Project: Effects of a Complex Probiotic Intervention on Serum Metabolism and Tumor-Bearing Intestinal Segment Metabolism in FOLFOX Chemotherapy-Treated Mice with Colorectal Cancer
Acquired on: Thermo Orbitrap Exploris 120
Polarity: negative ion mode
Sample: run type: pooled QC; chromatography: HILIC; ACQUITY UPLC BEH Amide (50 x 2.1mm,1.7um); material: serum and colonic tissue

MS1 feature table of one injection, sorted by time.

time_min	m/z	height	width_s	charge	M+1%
3.40	660.452	1.5e5	3	-	-
3.42	234.046	1.0e6	3	-	-
3.42	152.043	7.3e5	3	-	-
3.42	786.919	4.2e5	5	-	-
3.42	103.040	3.0e5	10	-	-
3.42	400.031	2.5e5	2	-	-
3.42	87.008	2.2e5	3	-	-
3.42	299.005	1.8e5	6	-	-
3.42	892.884	1.5e5	3	-	-
3.42	908.914	1.3e5	4	-	-
3.42	100.009	1.1e5	5	-	-
3.42	114.056	1.0e5	8	-	-
3.43	172.957	1.5e6	3	-	-
3.43	450.978	1.5e6	8	1	10
3.43	196.993	4.8e5	3	-	-
3.43	232.924	4.7e5	2	-	-
3.43	638.945	3.5e5	6	-	-
3.43	557.951	3.3e5	5	-	-
3.43	712.931	2.5e5	3	-	-
3.43	94.980	2.5e5	3	-	-
3.43	630.929	2.1e5	5	-	-
3.43	232.978	2.0e5	2	-	-
3.43	651.934	2.0e5	7	-	-
3.43	191.019	1.9e5	3	-	-
3.43	671.932	1.7e5	5	-	-
3.43	75.008	1.6e5	3	-	-
3.43	599.957	1.6e5	3	-	-
3.43	173.957	1.4e5	3	-	-
3.43	599.454	1.3e5	3	-	-
3.43	129.019	1.3e5	4	-	-
3.43	195.050	1.2e5	3	-	-
3.43	798.901	1.2e5	4	-	-
3.43	826.913	1.1e5	5	-	-
3.43	283.067	1.0e5	2	-	-
3.43	115.003	9.3e4	3	-	-
3.43	163.024	8.2e4	3	-	-
3.44	368.975	9.9e5	7	-	-
3.44	516.950	5.4e5	6	-	-
3.44	704.917	3.4e5	5	-	-
3.44	101.980	2.9e5	5	-	-
3.44	610.933	1.9e5	7	-	-
3.44	810.881	1.7e5	5	-	-
3.44	112.985	1.6e5	5	-	-
3.44	540.911	1.4e5	5	-	-
3.44	182.988	1.4e5	7	-	-
3.44	528.931	1.3e5	5	-	-
3.44	536.946	1.2e5	5	-	-
3.44	194.905	1.1e5	18	-	-
3.44	724.913	1.1e5	5	-	-
3.44	744.910	1.1e5	5	-	-
3.44	765.915	1.1e5	4	-	-
3.44	851.882	1.0e5	2	-	-
3.44	100.985	1.0e5	5	-	-
3.44	777.896	8.8e4	5	-	-
3.44	859.901	7.0e4	3	-	-
3.44	945.866	7.0e4	3	-	-
3.44	102.056	5.4e4	8	-	-
3.45	220.118	9.5e5	3	-	-
3.45	286.973	5.4e5	6	-	-
3.45	146.082	3.9e5	3	-	-
3.45	204.970	3.4e5	6	-	-
3.45	622.914	3.0e5	5	-	-
3.45	253.216	2.8e5	25	-	-
3.45	302.121	1.6e5	2	-	-
3.45	663.915	1.6e5	6	-	-
3.45	556.942	1.5e5	7	-	-
3.45	716.897	1.3e5	5	-	-
3.45	474.940	1.3e5	5	-	-
3.45	183.027	1.2e5	2	-	-
3.45	589.928	1.2e5	5	-	-
3.45	683.911	1.2e5	4	-	-
3.45	642.910	1.1e5	5	-	-
3.45	675.896	1.1e5	5	-	-
3.45	634.894	9.3e4	5	-	-
3.45	916.845	8.8e4	5	-	-
3.45	818.899	7.4e4	3	-	-
3.45	801.857	7.1e4	4	-	-
3.45	125.899	6.6e4	10	-	-
3.45	426.960	6.2e4	16	-	-
3.45	883.861	5.4e4	2	-	-
3.45	850.872	4.2e4	5	-	-
3.46	434.947	3.5e5	6	-	-
3.46	280.235	3.5e5	28	-	-
3.46	352.944	2.7e5	6	-	-
3.46	270.941	1.7e5	5	-	-
3.46	569.932	1.4e5	7	-	-
3.46	728.878	1.2e5	6	-	-
3.46	392.937	1.1e5	5	-	-
3.46	141.034	8.0e4	3	-	-
3.46	662.907	8.0e4	5	-	-
3.46	148.970	7.9e4	18	-	-
3.46	736.894	7.3e4	5	-	-
3.46	581.912	7.2e4	6	-	-
3.46	560.907	7.1e4	4	-	-
3.46	654.891	7.0e4	6	-	-
3.46	310.934	6.8e4	6	-	-
3.46	695.892	6.6e4	6	-	-
3.46	126.904	6.0e4	7	-	-
3.46	707.873	5.6e4	4	-	-
3.46	593.894	5.6e4	5	-	-
3.46	981.807	5.5e4	6	-	-
3.46	887.824	5.4e4	3	-	-
3.46	458.908	5.2e4	5	-	-
3.46	928.824	5.1e4	4	-	-
3.46	552.892	4.9e4	4	-	-
3.46	822.863	4.8e4	6	-	-
3.46	1063.812	4.5e4	3	-	-
3.46	498.901	4.4e4	4	-	-
3.46	507.925	4.3e4	4	-	-
3.46	564.872	4.0e4	3	-	-
3.46	285.270	3.9e4	6	-	-
3.46	768.871	3.5e4	5	-	-
3.47	217.002	6.5e5	27	1	11
3.47	156.990	1.9e5	18	-	-
3.47	601.908	7.5e4	6	-	-
3.47	834.843	7.3e4	5	-	-
3.47	164.977	6.2e4	6	-	-
3.47	580.903	5.8e4	5	-	-
3.47	740.859	5.6e4	3	-	-
3.47	858.804	5.2e4	4	-	-
3.48	201.025	2.2e5	15	-	-
3.48	304.235	8.5e4	25	-	-
3.48	227.201	7.5e4	16	-	-
3.48	781.860	6.7e4	5	-	-
3.48	216.087	6.4e4	3	-	-
3.48	846.824	4.4e4	4	-	-
3.48	235.973	4.1e4	7	-	-
3.48	188.939	4.1e4	6	-	-
3.48	337.094	4.0e4	3	-	-
3.48	960.806	3.7e4	4	-	-
3.48	228.931	3.1e4	5	-	-
3.48	376.905	3.0e4	6	-	-
3.48	1001.805	2.7e4	4	-	-
3.49	141.062	4.1e4	4	-	-
3.50	99.006	1.1e6	6	-	-
3.52	286.059	1.1e6	3	-	-
3.52	239.076	3.6e5	4	-	-
3.52	368.062	2.2e5	2	-	-
3.52	173.092	1.0e5	5	-	-
3.52	706.406	2.4e4	8	-	-
3.52	606.940	2.2e4	9	-	-
3.53	341.108	3.2e5	2	-	-
3.53	404.103	1.2e5	2	-	-
3.53	173.081	1.2e5	2	-	-
3.53	146.973	3.9e4	7	-	-
3.53	259.129	3.5e4	6	-	-
3.53	535.956	2.4e4	9	-	-
3.53	159.029	2.4e4	11	-	-
3.53	255.250	2.2e4	8	-	-
3.54	121.029	3.9e5	3	-	-
3.54	249.996	3.9e5	3	-	-
3.54	147.962	4.8e4	17	-	-
3.54	393.084	4.0e4	4	-	-
3.54	146.958	3.8e4	9	-	-
3.54	485.067	2.1e4	5	-	-
3.54	885.548	2.0e4	12	-	-
3.56	290.019	9.5e5	2	-	-
3.56	193.036	5.5e4	3	-	-
3.56	429.992	2.6e4	12	-	-
3.56	272.883	2.1e4	14	-	-
3.57	118.051	2.1e5	8	-	-
3.58	548.955	4.7e4	16	-	-
3.58	577.970	3.0e4	11	-	-
3.58	413.961	2.6e4	12	-	-
3.60	224.023	3.5e5	3	-	-
3.60	495.964	3.4e4	13	-	-
3.60	696.930	2.9e4	10	-	-
3.60	654.920	2.0e4	12	-	-
3.61	299.101	9.8e4	3	-	-
3.61	971.487	5.9e4	3	2	72
3.61	173.009	5.1e4	3	-	-
3.62	159.066	4.2e4	5	-	-
3.62	672.969	3.5e4	11	-	-
3.62	614.930	3.1e4	11	-	-
3.64	657.320	2.0e5	2	-	-
3.64	108.093	4.7e4	3	-	-
3.64	313.930	4.3e4	12	-	-
3.65	150.031	7.4e4	5	-	-
3.65	162.939	3.3e4	13	-	-
3.65	685.000	2.1e4	5	-	-
3.65	236.952	2.0e4	14	-	-
3.66	661.040	8.2e4	6	1	22
3.66	743.043	4.3e4	5	-	-
3.66	919.456	3.5e4	5	2	119
3.66	345.068	3.5e4	4	-	-
3.66	519.016	3.3e4	5	-	-
3.66	637.078	2.6e4	5	-	-
3.66	765.025	2.1e4	5	-	-
3.66	767.003	2.0e4	5	-	-
3.66	698.996	2.0e4	5	-	-
3.66	659.060	2.0e4	5	-	-
3.67	577.058	5.5e4	6	1	26
3.67	683.022	4.8e4	5	1	23
3.67	497.035	3.9e4	6	-	-
3.67	445.130	3.6e4	5	-	-
3.67	157.050	3.3e4	3	-	-
3.67	187.061	2.9e4	4	-	-
3.67	167.931	2.9e4	7	-	-
3.67	259.118	2.4e4	3	-	-
3.67	217.107	2.2e4	2	-	-
3.67	706.983	2.0e4	5	-	-
3.69	601.019	4.9e4	5	-	-
3.69	555.076	4.9e4	8	1	23
3.69	415.146	3.7e4	3	-	-
3.69	146.959	3.6e4	10	-	-
3.69	677.013	2.8e4	5	-	-
3.70	413.052	1.3e5	6	-	-
3.70	473.073	9.3e4	8	-	-
3.70	495.055	9.2e4	6	1	19
3.70	267.072	8.1e4	3	-	-
3.70	579.037	7.5e4	6	-	-
3.70	559.121	6.8e4	7	-	-
3.70	371.042	4.6e4	6	-	-
3.70	747.088	4.5e4	5	-	-
3.70	665.084	3.4e4	5	-	-
3.70	511.029	3.3e4	5	-	-
3.70	595.011	2.8e4	5	-	-
3.70	429.026	2.4e4	5	-	-
3.70	769.070	2.3e4	5	-	-
3.70	829.091	2.2e4	5	-	-
3.70	228.068	2.1e4	5	-	-
3.70	437.013	2.1e4	5	-	-
3.70	583.082	2.0e4	5	-	-
3.71	249.046	1.0e5	7	-	-
3.71	391.070	8.8e4	7	-	-
3.71	331.049	8.7e4	8	-	-
3.71	477.118	6.2e4	5	-	-
3.71	581.103	5.8e4	3	1	19
3.71	309.067	5.4e4	10	-	-
3.71	395.115	5.1e4	6	-	-
3.71	641.124	4.1e4	4	-	-
3.71	663.106	3.7e4	4	-	-
3.71	417.097	3.0e4	5	-	-
3.71	330.031	3.0e4	5	-	-
3.71	289.039	2.7e4	5	-	-
3.71	645.170	2.3e4	4	-	-
3.71	616.992	2.3e4	7	-	-
3.71	723.126	2.2e4	5	-	-
3.71	335.094	2.2e4	4	-	-
3.71	763.061	2.1e4	3	-	-
3.74	215.032	1.5e5	3	-	-
3.74	367.104	1.3e5	2	-	-
3.74	115.040	6.4e4	3	-	-
3.74	487.177	6.3e4	5	-	-
3.74	481.007	6.1e4	3	-	-
3.74	588.151	5.7e4	3	-	-
3.74	586.085	5.3e4	4	-	-
3.74	668.088	4.2e4	4	-	-
3.74	672.133	4.1e4	3	-	-
3.74	232.043	3.6e4	8	-	-
3.74	245.113	3.1e4	6	-	-
3.74	257.938	2.6e4	6	-	-
3.75	104.035	1.9e6	4	1	3
3.75	89.024	1.4e6	4	1	4
3.75	573.218	1.1e6	2	-	-
3.75	171.006	1.1e6	3	-	-
3.75	161.045	1.1e6	13	-	-
3.75	318.095	1.0e6	3	-	-
3.75	402.163	9.3e5	3	1	17
3.75	284.098	8.4e5	3	1	9
3.75	256.094	8.0e5	3	-	-
3.75	298.113	7.4e5	3	1	11
3.75	127.051	5.7e5	3	1	7
3.75	253.008	4.4e5	3	-	-
3.75	398.119	4.0e5	3	1	18
3.75	319.089	3.9e5	3	-	-
3.75	182.022	3.8e5	3	-	-
3.75	197.021	3.5e5	3	-	-
3.75	282.251	3.3e5	27	1	14
3.75	227.064	3.0e5	10	-	-
3.75	135.029	3.0e5	3	-	-
3.75	167.043	2.4e5	8	-	-
3.75	103.040	2.3e5	5	-	-
3.75	195.050	2.3e5	3	-	-
3.75	128.035	2.0e5	4	-	-
3.75	74.024	2.0e5	3	-	-
3.75	164.038	1.8e5	3	-	-
3.75	480.121	1.5e5	3	-	-
3.75	123.902	1.4e5	5	-	-
3.75	154.062	1.4e5	3	-	-
3.75	192.987	1.4e5	3	-	-
3.75	146.059	1.4e5	3	-	-
3.75	88.040	1.2e5	4	-	-
3.75	484.166	1.2e5	3	-	-
3.75	133.014	1.2e5	3	-	-
3.75	274.990	1.1e5	3	-	-
3.75	339.056	1.1e5	3	-	-
3.75	344.101	1.0e5	3	-	-
3.75	566.169	1.0e5	3	-	-
3.75	112.985	1.0e5	4	-	-
3.75	399.004	1.0e5	3	-	-
3.75	113.024	9.5e4	4	-	-
3.75	78.959	9.3e4	2	-	-
3.75	94.980	8.6e4	3	-	-
3.75	338.097	8.3e4	2	-	-
3.75	165.040	8.2e4	5	-	-
3.75	78.957	8.2e4	2	-	-
3.75	173.093	8.1e4	3	-	-
3.75	283.028	6.6e4	3	-	-
3.75	236.105	6.5e4	6	-	-
3.75	294.178	6.4e4	5	-	-
3.75	279.024	6.2e4	3	-	-
3.75	420.102	6.2e4	3	-	-
3.75	562.124	5.7e4	3	-	-
3.75	340.077	5.7e4	2	-	-
3.75	87.008	5.6e4	3	-	-
3.75	305.248	5.5e4	23	1	35
3.75	218.139	5.4e4	3	-	-
3.75	257.239	5.4e4	24	-	-
3.75	506.149	5.4e4	3	-	-
3.75	311.109	5.3e4	3	-	-
3.75	71.013	5.2e4	3	-	-
3.75	109.040	5.2e4	3	-	-
3.75	317.001	5.1e4	3	-	-
3.75	90.009	4.8e4	3	-	-
3.75	202.071	4.7e4	4	-	-
3.75	200.032	4.7e4	4	-	-
3.75	163.024	4.4e4	5	-	-
3.75	241.043	4.4e4	3	-	-
3.75	75.008	4.3e4	4	-	-
3.75	504.082	4.2e4	3	-	-
3.75	648.173	4.1e4	3	-	-
3.75	188.103	4.0e4	3	-	-
3.75	105.019	3.7e4	3	-	-
3.75	142.998	3.2e4	4	-	-
3.75	322.112	3.0e4	4	-	-
3.75	157.123	2.8e4	5	-	-
3.75	223.027	2.8e4	6	-	-
3.75	112.040	2.7e4	6	-	-
3.75	329.086	2.4e4	5	-	-
3.75	191.055	2.4e4	6	-	-
3.75	116.035	2.3e4	6	-	-
3.75	155.034	2.0e4	7	-	-
3.75	502.102	2.0e4	10	-	-
3.75	209.045	2.0e4	8	-	-
3.75	223.133	2.0e4	4	-	-
3.75	331.125	2.0e4	6	-	-
3.76	118.050	1.8e6	3	1	4
3.76	272.085	9.0e5	3	1	9
3.76	73.029	8.1e5	2	-	-
3.76	193.035	7.7e5	3	1	6
3.76	302.100	7.2e5	3	1	11
3.76	210.053	5.8e5	3	-	-
3.76	131.046	5.4e5	3	-	-
3.76	99.008	4.3e5	3	-	-
3.76	101.024	4.1e5	5	-	-
3.76	131.034	3.7e5	3	-	-
3.76	286.101	3.6e5	3	1	11
3.76	228.063	3.2e5	3	-	-
3.76	103.003	3.1e5	6	-	-
3.76	203.028	2.6e5	15	-	-
3.76	187.108	2.6e5	3	-	-
3.76	374.121	2.6e5	3	-	-
3.76	299.096	2.5e5	3	-	-
3.76	77.054	2.0e5	3	-	-
3.76	219.175	1.8e5	6	1	16
3.76	285.070	1.3e5	3	-	-
3.76	245.074	9.2e4	3	-	-
3.76	231.059	8.0e4	2	-	-
3.76	168.077	7.9e4	3	-	-
3.76	102.027	7.0e4	3	-	-
3.76	224.068	6.9e4	3	-	-
3.76	221.154	6.2e4	5	-	-
3.76	388.148	5.9e4	3	-	-
3.76	234.998	5.6e4	3	-	-
3.76	102.056	5.3e4	4	-	-
3.76	356.993	5.3e4	3	-	-
3.76	113.035	5.3e4	3	-	-
3.76	139.001	5.2e4	3	-	-
3.76	111.020	5.2e4	4	-	-
3.76	332.088	5.2e4	3	-	-
3.76	98.024	5.0e4	4	-	-
3.76	267.232	4.6e4	23	-	-
3.76	304.080	4.5e4	3	-	-
3.76	683.099	4.1e4	6	1	39
3.76	85.029	3.8e4	3	-	-
3.76	125.024	3.6e4	4	-	-
3.76	485.050	3.6e4	3	-	-
3.76	162.982	3.5e4	4	-	-
3.76	174.992	3.2e4	22	-	-
3.76	122.024	3.0e4	5	-	-
3.76	143.107	2.8e4	5	-	-
3.76	146.024	2.3e4	6	-	-
3.76	271.227	2.3e4	8	-	-
3.76	214.832	2.1e4	9	-	-
3.77	189.012	4.5e5	6	-	-
3.77	200.056	1.2e5	4	-	-
3.77	319.026	6.4e4	8	-	-
3.77	258.070	6.4e4	3	-	-
3.77	206.021	6.0e4	3	-	-
3.77	249.015	5.0e4	11	-	-
3.77	186.038	4.1e4	7	-	-
3.77	220.007	3.4e4	21	-	-
3.77	231.036	3.3e4	6	-	-
3.77	361.073	3.0e4	4	-	-
3.77	229.043	2.8e4	11	-	-
3.77	378.152	2.7e4	6	-	-
3.77	114.019	2.7e4	4	-	-
3.77	246.013	2.7e4	9	-	-
3.78	121.032	6.4e5	4	-	-
